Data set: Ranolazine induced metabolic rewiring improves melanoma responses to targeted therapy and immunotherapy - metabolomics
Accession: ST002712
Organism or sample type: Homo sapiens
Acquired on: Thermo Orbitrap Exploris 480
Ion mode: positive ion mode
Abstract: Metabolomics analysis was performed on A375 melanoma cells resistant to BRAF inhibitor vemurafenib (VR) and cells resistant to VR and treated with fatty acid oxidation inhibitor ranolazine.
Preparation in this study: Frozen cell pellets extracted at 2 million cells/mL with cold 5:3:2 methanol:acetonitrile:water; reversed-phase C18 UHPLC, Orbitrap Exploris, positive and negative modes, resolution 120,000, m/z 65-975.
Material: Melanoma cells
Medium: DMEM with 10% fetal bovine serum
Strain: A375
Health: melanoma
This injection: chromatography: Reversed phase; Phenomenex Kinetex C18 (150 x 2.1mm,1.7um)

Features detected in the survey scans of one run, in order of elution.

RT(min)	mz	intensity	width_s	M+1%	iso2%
3.78	796.076	1.4e5	2	-	-
3.78	436.342	1.4e5	1	-	-
3.78	311.929	1.4e5	1	-	-
3.78	788.520	1.3e5	2	-	-
3.78	752.560	1.2e5	3	-	-
3.78	383.204	1.2e5	2	-	-
3.78	670.468	1.2e5	1	-	-
3.78	105.042	1.1e5	1	-	-
3.78	774.543	9.8e4	2	-	-
3.78	365.193	9.1e4	1	-	-
3.78	770.061	8.4e4	3	-	-
3.78	381.131	7.8e4	1	-	-
3.78	812.519	7.4e4	2	-	-
3.78	129.102	6.9e4	2	-	-
3.78	817.558	6.6e4	2	-	-
3.78	173.078	6.5e4	2	-	-
3.78	136.112	6.3e4	2	-	-
3.78	216.923	8.4e5	1	-	-
3.78	393.298	8.3e5	1	24	-
3.78	566.889	7.2e5	1	-	-
3.78	112.112	7.1e5	2	-	-
3.78	768.554	6.2e5	3	56	24
3.78	115.123	6.1e5	2	-	-
3.78	850.555	5.8e5	2	55	15
3.78	634.876	4.1e5	1	-	-
3.78	420.885	3.7e5	1	-	-
3.78	744.555	3.6e5	5	56	-
3.78	702.864	3.4e5	1	-	-
3.78	116.143	3.4e5	2	-	-
3.78	352.898	3.4e5	1	-	-
3.78	778.536	3.3e5	1	48	-
3.78	795.574	3.3e5	2	-	-
3.78	832.585	3.1e5	4	59	-
3.78	766.538	3.1e5	2	56	-
3.78	556.860	3.0e5	1	-	-
3.78	724.528	3.0e5	5	-	-
3.78	70.593	3.0e5	1	-	-
3.78	194.118	2.9e5	1	19	-
3.78	796.581	2.8e5	2	33	-
3.78	130.159	2.7e5	2	-	-
3.78	792.554	2.7e5	3	-	-
3.78	488.872	2.7e5	1	-	-
3.78	213.142	2.6e5	2	-	-
3.78	218.920	2.2e5	1	-	-
3.78	742.539	2.1e5	3	60	-
3.78	610.184	2.1e5	2	56	-
3.78	876.570	2.0e5	2	53	-
3.78	736.576	1.9e5	4	-	-
3.78	726.505	1.9e5	2	59	-
3.78	158.154	1.9e5	2	-	-
3.78	248.164	1.7e5	1	-	-
3.78	289.177	1.7e5	1	-	-
3.78	771.576	1.4e5	2	76	-
3.78	80.948	1.4e5	2	-	-
3.78	766.573	1.4e5	2	-	-
3.78	172.094	1.3e5	1	-	-
3.78	692.835	1.3e5	1	-	-
3.78	342.264	1.1e5	2	-	-
3.78	746.510	1.1e5	2	-	-
3.78	284.910	1.1e5	2	-	-
3.78	824.537	1.1e5	1	-	-
3.78	422.882	1.0e5	1	-	-
3.78	764.522	1.0e5	3	-	-
3.78	178.123	9.6e4	1	-	-
3.78	70.705	9.4e4	1	-	-
3.78	785.086	9.3e4	2	-	-
3.78	749.531	9.1e4	2	-	-
3.78	315.084	9.0e4	2	-	-
3.78	723.541	9.0e4	2	-	-
3.78	232.116	8.9e4	1	-	-
3.78	776.521	8.5e4	2	-	-
3.78	180.099	7.7e4	2	-	-
3.78	944.558	7.6e4	1	-	-
3.78	697.525	7.5e4	2	-	-
3.78	312.363	7.4e4	2	-	-
3.78	738.506	7.1e4	3	-	-
3.78	397.324	7.1e4	2	-	-
3.78	816.552	7.1e4	2	-	-
3.78	813.620	7.1e4	3	-	-
3.78	258.146	6.5e4	2	-	-
3.78	245.100	6.5e4	2	-	-
3.78	136.062	6.3e4	2	-	-
3.78	794.509	6.0e4	3	-	-
3.78	820.583	5.7e4	2	-	-
3.78	690.507	5.0e4	2	-	-
3.79	242.925	4.6e5	2	-	-
3.79	806.570	4.5e5	4	55	-
3.79	788.607	3.8e5	4	-	-
3.79	780.554	3.7e5	4	55	-
3.79	794.569	3.5e5	4	-	-
3.79	84.510	3.5e5	4	-	-
3.79	441.189	3.2e5	6	22	-
3.79	121.966	3.1e5	2	-	-
3.79	810.602	3.0e5	4	-	-
3.79	752.521	3.0e5	2	29	-
3.79	150.128	2.6e5	2	-	-
3.79	378.900	2.5e5	1	-	-
3.79	783.069	2.3e5	2	-	-
3.79	122.097	2.3e5	2	-	-
3.79	446.888	2.2e5	1	-	-
3.79	330.204	2.1e5	1	-	-
3.79	188.024	2.1e5	2	-	-
3.79	828.552	2.0e5	2	54	-
3.79	103.956	1.9e5	2	-	-
3.79	768.589	1.8e5	2	44	-
3.79	114.091	1.8e5	1	-	-
3.79	836.617	1.6e5	2	-	-
3.79	182.190	1.6e5	1	-	-
3.79	194.154	1.5e5	1	-	-
3.79	310.913	1.5e5	1	-	-
3.79	802.536	1.5e5	2	-	-
3.79	514.875	1.4e5	1	-	-
3.79	84.621	1.4e5	2	-	-
3.79	184.133	1.3e5	2	-	-
3.79	105.954	1.3e5	1	-	-
3.79	206.140	1.2e5	3	-	-
3.79	87.401	1.1e5	2	-	-
3.79	719.578	1.0e5	2	-	-
3.79	409.272	1.0e5	1	-	-
3.79	816.589	1.0e5	2	-	-
3.79	858.599	9.7e4	2	-	-
3.79	740.557	9.7e4	2	-	-
3.79	269.138	9.5e4	2	-	-
3.79	257.168	9.5e4	1	-	-
3.79	176.143	9.2e4	1	-	-
3.79	854.567	8.6e4	2	-	-
3.79	800.617	7.9e4	2	-	-
3.79	700.489	7.4e4	2	-	-
3.79	121.065	6.9e4	3	-	-
3.79	122.081	6.8e4	2	-	-
3.79	170.118	5.7e4	3	-	-
3.79	362.226	5.7e4	1	-	-
3.79	722.512	5.1e4	3	-	-
3.79	156.042	6.6e5	1	-	-
3.79	798.541	3.2e5	2	48	-
3.79	158.096	2.0e5	4	-	-
3.79	371.316	1.4e5	3	-	-
3.79	824.559	1.4e5	1	-	-
3.79	212.201	1.4e5	1	-	-
3.79	413.885	1.3e5	1	-	-
3.79	795.609	1.2e5	2	-	-
3.79	716.523	1.1e5	3	-	-
3.79	820.622	9.4e4	2	-	-
3.79	144.102	4.8e4	1	-	-
3.79	226.217	2.9e5	2	-	-
3.79	200.972	2.2e5	2	-	-
3.79	754.539	1.9e5	3	-	-
3.79	116.071	7.1e4	2	-	-
3.79	728.523	6.1e4	1	-	-
3.80	81.047	4.1e5	2	-	-
3.80	123.079	3.5e5	1	-	-
3.80	224.989	2.5e5	5	-	-
3.80	354.932	2.2e5	1	-	-
3.80	182.962	2.1e5	2	-	-
3.80	482.275	1.7e5	2	-	-
3.80	225.987	7.9e4	1	-	-
3.80	230.248	5.7e4	1	-	-
3.80	730.539	6.5e5	4	37	-
3.80	746.570	5.8e5	4	56	-
3.80	704.523	4.8e5	4	43	-
3.80	774.601	3.9e5	4	-	-
3.80	772.586	3.9e5	4	-	-
3.80	718.539	3.0e5	5	-	-
3.80	675.544	2.7e5	5	-	-
3.80	230.140	2.7e5	3	-	-
3.80	744.590	2.4e5	5	66	-
3.80	751.547	2.2e5	5	-	-
3.80	748.528	2.1e5	2	-	-
3.81	145.170	4.8e5	1	-	-
3.81	329.270	2.5e5	2	-	-
3.81	98.014	7.8e5	2	-	-
3.81	701.560	3.6e5	4	39	-
3.81	133.032	3.5e5	2	-	-
3.81	264.132	3.2e5	2	-	-
3.81	678.507	2.8e5	2	-	-
3.81	423.740	2.6e5	1	-	-
3.81	184.485	2.6e5	4	-	-
3.81	196.994	2.3e5	2	-	-
3.81	165.983	2.2e5	4	-	-
3.81	860.510	2.0e5	3	-	-
3.81	173.201	2.0e5	1	-	-
3.81	420.267	2.0e5	3	-	-
3.82	379.724	7.9e5	2	36	-
3.82	392.732	7.6e5	2	52	-
3.82	175.492	6.9e5	2	-	-
3.82	411.740	6.8e5	3	62	-
3.82	140.962	6.6e5	2	-	-
3.82	402.735	6.5e5	3	-	-
3.82	112.967	6.4e5	2	-	-
3.82	286.892	6.2e5	2	-	-
3.82	153.993	6.0e5	2	-	-
3.82	113.528	5.8e5	3	-	-
3.82	226.012	5.8e5	3	-	-
3.82	398.732	5.5e5	1	-	-
3.82	386.733	5.4e5	2	-	-
3.82	117.530	5.3e5	3	-	-
3.82	414.764	5.1e5	2	-	-
3.82	131.022	4.6e5	2	-	-
3.82	404.733	4.3e5	2	-	-
3.82	399.741	4.3e5	3	66	-
3.82	119.514	4.1e5	1	-	-
3.82	359.819	3.9e5	3	-	-
3.82	424.766	3.8e5	3	-	-
3.82	488.227	3.7e5	2	-	-
3.82	332.911	3.6e5	3	-	-
3.82	342.278	3.6e5	1	-	-
3.82	213.946	3.5e5	2	-	-
3.82	155.987	3.5e5	4	-	-
3.82	445.771	3.4e5	1	-	-
3.82	478.330	3.4e5	2	-	-
3.82	407.259	3.4e5	2	-	-
3.82	145.954	3.4e5	4	-	-
3.82	291.885	3.2e5	2	-	-
3.82	501.234	2.9e5	2	-	-
3.82	504.346	2.7e5	3	-	-
3.82	114.526	2.7e5	2	-	-
3.82	211.011	2.6e5	2	-	-
3.82	187.981	2.6e5	3	-	-
3.82	443.756	2.5e5	2	-	-
3.82	92.006	2.3e5	2	-	-
3.82	87.510	1.9e5	2	-	-
3.82	401.727	1.8e5	1	-	-
3.82	234.132	9.0e5	3	31	-
3.82	430.748	8.8e5	2	34	-
3.82	400.748	8.7e5	2	47	-
3.82	172.006	8.4e5	2	-	-
3.82	119.029	7.9e5	2	-	-
3.82	91.009	7.1e5	3	-	-
3.82	169.977	7.0e5	3	-	-
3.82	405.740	6.9e5	3	54	-
3.82	417.740	6.6e5	2	54	-
3.82	161.995	6.4e5	2	-	-
3.82	133.530	5.8e5	2	-	-
3.82	386.750	5.2e5	1	-	-
3.82	246.862	5.2e5	2	-	-
3.82	96.515	5.0e5	2	-	-
3.82	389.727	4.9e5	2	62	-
3.82	413.756	4.8e5	2	52	-
3.82	113.029	4.6e5	1	-	-
3.82	432.764	4.4e5	2	-	-
3.82	184.001	4.4e5	3	-	-
3.82	142.991	4.4e5	2	-	-
3.82	92.504	4.2e5	3	-	-
3.82	327.919	4.1e5	2	-	-
3.82	441.277	3.5e5	2	-	-
3.82	197.001	3.4e5	3	-	-
3.82	255.939	3.3e5	4	-	-
3.82	718.575	3.2e5	4	-	-
3.82	96.961	3.2e5	2	-	-
3.82	228.008	2.8e5	2	-	-
3.82	120.026	2.7e5	2	-	-
3.82	150.996	2.6e5	2	-	-
3.82	773.589	2.5e5	3	-	-
3.82	399.758	2.4e5	2	-	-
3.82	433.819	2.0e5	2	-	-
3.82	403.743	1.9e5	2	-	-
3.82	811.605	1.8e5	4	-	-
3.82	351.283	1.7e5	2	-	-
3.82	676.547	1.5e5	2	-	-
3.83	227.411	8.8e5	4	-	-
3.83	117.028	8.2e5	3	-	-
3.83	248.148	8.0e5	3	37	-
3.83	122.964	7.8e5	2	-	-
3.83	137.988	7.6e5	3	-	-
3.83	167.986	7.6e5	2	-	-
3.83	114.964	7.5e5	3	-	-
3.83	142.959	7.2e5	2	-	-
3.83	169.006	6.9e5	2	-	-
3.83	119.528	6.8e5	2	-	-
3.83	493.729	5.9e5	2	80	-
3.83	385.748	4.4e5	2	-	-
3.83	131.023	4.2e5	2	-	-
3.83	419.766	4.0e5	2	-	-
3.83	69.994	3.9e5	3	-	-
3.83	270.106	3.5e5	3	-	-
3.83	67.996	3.4e5	2	-	-
3.83	424.748	3.0e5	2	-	-
3.83	410.733	3.0e5	2	-	-
3.83	157.974	2.8e5	2	-	-
3.83	206.018	2.8e5	2	-	-
3.83	100.932	2.8e5	2	-	-
3.83	118.029	2.6e5	3	-	-
3.83	208.015	2.5e5	4	-	-
3.83	254.645	2.4e5	3	-	-
3.83	78.999	2.3e5	2	-	-
3.83	140.951	2.2e5	2	-	-
3.83	385.725	2.2e5	1	-	-
3.83	157.006	1.9e5	1	-	-
3.83	222.032	1.8e5	2	-	-
3.83	345.931	1.7e5	2	-	-
3.83	196.017	8.5e5	3	-	-
3.83	98.015	7.3e5	3	-	-
3.83	117.960	6.2e5	5	-	-
3.83	183.982	4.8e5	3	-	-
3.83	101.509	4.6e5	3	-	-
3.83	143.981	4.4e5	3	-	-
3.83	203.022	4.4e5	3	-	-
3.83	119.025	4.2e5	3	-	-
3.83	127.979	3.8e5	3	-	-
3.83	386.250	3.6e5	2	-	-
3.83	113.518	3.5e5	3	-	-
3.83	331.914	3.5e5	3	-	-
3.83	391.781	3.2e5	3	-	-
3.83	296.966	3.2e5	3	-	-
3.83	288.889	3.1e5	2	-	-
3.83	201.991	2.8e5	4	-	-
3.83	98.016	2.8e5	3	-	-
3.83	387.232	2.5e5	3	-	-
3.83	69.495	2.4e5	3	-	-
3.83	394.748	2.3e5	4	-	-
3.83	72.937	1.9e5	3	-	-
3.83	173.985	1.6e5	2	-	-
3.83	399.770	7.2e5	4	62	-
3.83	129.536	6.9e5	2	-	-
3.83	87.004	6.1e5	3	-	-
3.83	139.041	5.1e5	2	-	-
3.83	178.991	4.5e5	3	-	-
3.83	108.023	4.5e5	4	-	-
3.83	107.020	3.5e5	3	-	-
3.83	174.999	3.3e5	2	-	-
3.83	119.515	2.7e5	2	-	-
3.83	164.991	2.3e5	3	-	-
3.83	96.553	2.3e5	4	-	-
3.83	144.957	2.3e5	2	-	-
3.83	379.244	1.7e5	3	-	-
3.83	332.288	1.2e5	3	-	-
3.84	158.986	9.0e5	4	-	-
3.84	119.528	7.0e5	1	-	-
3.84	406.758	4.6e5	4	-	-
3.84	102.553	4.5e5	3	-	-
3.84	392.756	3.1e5	3	-	-
3.84	172.977	2.7e5	3	-	-
3.84	138.495	2.4e5	2	-	-
3.84	129.979	2.3e5	1	-	-
3.84	94.546	8.3e5	3	-	-
3.84	154.486	6.7e5	4	-	-
3.84	318.887	6.5e5	4	-	-
3.84	125.536	5.7e5	4	-	-
3.84	84.081	4.1e5	12	-	-
3.84	83.536	3.9e5	4	-	-
3.84	290.887	2.3e5	3	-	-
3.84	140.991	2.2e5	4	-	-
3.84	193.930	2.1e5	6	-	-
3.84	95.546	1.1e5	1	-	-
3.85	94.546	7.4e5	5	-	-
3.85	157.988	4.9e5	5	-	-
3.85	74.531	4.1e5	4	-	-
3.85	312.943	3.8e5	4	-	-
3.85	234.957	3.8e5	7	-	-
3.85	113.029	3.6e5	1	-	-
3.85	249.593	3.5e5	3	-	-
3.85	456.168	3.1e5	4	-	-
3.85	128.951	3.1e5	3	-	-
3.85	120.526	2.8e5	4	-	-
3.85	103.032	2.2e5	2	-	-
3.85	92.006	2.1e5	2	-	-
3.85	282.910	1.5e5	5	-	-
3.85	123.040	8.0e5	5	-	-
3.85	114.558	5.9e5	4	-	-
3.85	111.018	3.0e5	2	-	-
3.85	103.051	2.3e5	2	-	-
3.85	417.847	2.1e5	3	-	-
3.85	230.890	2.0e5	3	-	-
3.85	217.105	1.2e5	3	-	-
3.86	99.531	4.8e5	5	-	-
3.86	143.997	3.7e5	5	-	-
3.86	74.060	3.4e5	22	-	-
3.86	277.860	2.3e5	4	-	-
3.86	239.237	1.0e5	4	-	-
3.86	70.013	7.8e5	6	-	-
3.86	139.018	4.6e5	7	-	-
3.86	412.778	3.9e5	4	-	-
3.86	83.038	3.6e5	4	-	-
3.86	84.960	2.9e5	5	-	-
3.86	83.517	2.5e5	5	-	-
3.86	116.962	1.9e5	3	-	-
3.86	131.055	1.9e5	3	-	-
3.86	169.046	1.8e5	3	-	-
3.86	140.041	1.6e5	1	-	-
3.86	94.502	1.5e5	4	-	-
3.86	116.015	1.4e5	3	-	-
3.86	200.972	1.3e5	5	-	-
3.87	82.022	8.5e5	4	-	-
3.87	102.533	3.9e5	4	-	-
3.87	378.745	1.4e5	2	-	-
3.87	329.270	1.4e5	3	-	-
3.87	226.146	1.4e5	4	-	-
3.87	125.055	1.4e5	4	-	-
3.87	203.086	1.2e5	4	-	-
3.87	192.976	1.1e5	4	-	-
3.87	104.542	7.0e5	6	-	-
3.87	123.049	3.5e5	6	-	-
3.87	97.991	3.4e5	5	-	-
3.87	185.023	2.4e5	3	-	-
3.87	101.012	8.3e4	2	-	-
3.88	91.028	5.5e5	6	-	-
3.88	173.030	4.4e5	13	-	-
3.88	83.039	1.3e5	4	-	-
3.88	262.120	1.3e5	4	-	-
3.88	219.648	1.1e5	3	-	-
